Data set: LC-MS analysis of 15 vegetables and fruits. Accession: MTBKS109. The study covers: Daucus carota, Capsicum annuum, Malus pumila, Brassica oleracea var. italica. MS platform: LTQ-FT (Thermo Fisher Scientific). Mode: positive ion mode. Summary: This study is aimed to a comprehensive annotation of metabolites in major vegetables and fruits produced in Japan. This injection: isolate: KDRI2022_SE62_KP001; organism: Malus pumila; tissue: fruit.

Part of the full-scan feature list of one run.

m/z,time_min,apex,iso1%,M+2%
672.799,84.67,1.0e4,-,-
346.284,84.67,8.0e3,-,-
519.363,84.76,1.3e4,-,-
614.038,84.76,7.5e3,-,-
964.826,84.91,2.4e4,-,-
742.534,84.91,1.8e4,-,-
323.240,84.91,1.4e4,-,-
847.061,84.91,1.0e4,-,-
357.246,84.91,1.0e4,-,-
653.532,84.91,8.8e3,-,-
311.224,84.91,7.6e3,-,-
671.963,85.08,2.8e4,-,-
466.266,85.15,8.0e3,-,-
373.241,85.15,6.5e3,-,-
751.776,85.22,1.4e4,-,-
843.094,85.29,2.8e4,-,-
346.285,85.43,8.1e3,-,-
967.411,85.51,1.7e4,-,-
748.643,85.59,2.9e4,-,-
299.241,85.59,7.6e3,-,-
372.276,85.65,1.2e4,-,-
254.089,85.65,9.9e3,-,-
670.709,85.72,1.7e4,-,-
534.364,85.79,1.7e4,-,-
382.245,85.79,6.7e3,-,-
207.159,85.79,6.6e3,-,-
640.562,85.87,1.0e4,-,-
843.097,85.95,2.9e4,-,-
839.162,86.10,1.5e4,-,-
750.993,86.23,1.2e4,-,-
475.298,86.30,1.7e4,-,-
666.601,86.30,1.6e4,-,-
967.410,86.48,1.7e4,-,-
667.609,86.48,8.6e3,-,-
964.826,86.61,2.5e4,-,-
613.694,86.61,1.6e4,-,-
561.197,86.61,1.3e4,-,-
747.088,86.69,3.3e4,-,-
643.586,86.69,1.7e4,-,-
676.596,86.75,1.4e4,-,-
475.294,86.88,1.2e4,-,-
750.981,86.88,1.2e4,-,-
299.239,86.88,9.4e3,-,-
283.263,86.97,9.1e3,-,-
508.298,86.97,7.2e3,-,-
323.240,87.12,1.1e4,-,-
610.564,87.33,1.9e4,-,-
750.990,87.46,1.1e4,-,-
279.232,87.70,1.2e4,-,-
653.530,87.76,1.1e4,-,-
611.607,87.86,1.3e4,-,-
299.240,87.86,9.9e3,-,-
281.247,87.93,8.9e3,-,-
962.244,88.01,2.6e4,-,-
843.097,88.07,3.2e4,-,-
967.412,88.07,1.6e4,-,-
747.090,88.12,2.7e4,-,-
667.606,88.18,1.7e4,-,-
676.597,88.18,1.3e4,-,-
1120.604,88.24,1.4e4,-,-
454.268,88.31,6.9e3,-,-
470.261,88.36,8.0e3,-,-
748.642,88.43,2.8e4,-,-
610.566,88.43,1.9e4,-,-
752.517,88.43,1.8e4,-,-
327.078,88.43,1.3e4,-,-
612.646,88.67,3.3e4,-,-
967.422,88.67,2.0e4,-,-
611.606,88.67,1.4e4,-,-
673.639,88.67,1.2e4,-,-
959.667,88.73,2.1e4,-,-
560.327,88.80,1.2e4,-,-
674.483,88.85,3.5e4,-,-
747.083,88.85,2.8e4,-,-
615.793,88.91,2.4e4,-,-
297.242,88.97,2.0e4,-,-
414.234,89.04,9.7e3,-,-
561.193,89.08,1.5e4,-,-
614.045,89.08,8.1e3,-,-
664.467,89.15,2.8e4,-,-
667.606,89.15,1.8e4,-,-
611.607,89.15,1.6e4,-,-
675.331,89.15,1.0e4,-,-
846.074,89.20,1.5e4,-,-
323.240,89.32,1.2e4,-,-
271.188,89.32,1.2e4,-,-
346.284,89.45,1.0e4,-,-
620.438,89.52,2.6e4,-,-
615.790,89.52,2.1e4,-,-
1124.099,89.52,1.6e4,-,-
670.716,89.59,1.5e4,-,-
512.280,89.59,1.0e4,-,-
281.245,89.59,7.3e3,-,-
671.963,89.65,2.8e4,-,-
613.695,89.65,1.5e4,-,-
610.573,89.70,1.8e4,-,-
611.956,89.70,1.1e4,-,-
300.289,89.81,3.4e4,-,-
576.410,89.81,2.2e4,-,-
466.266,89.81,9.0e3,-,-
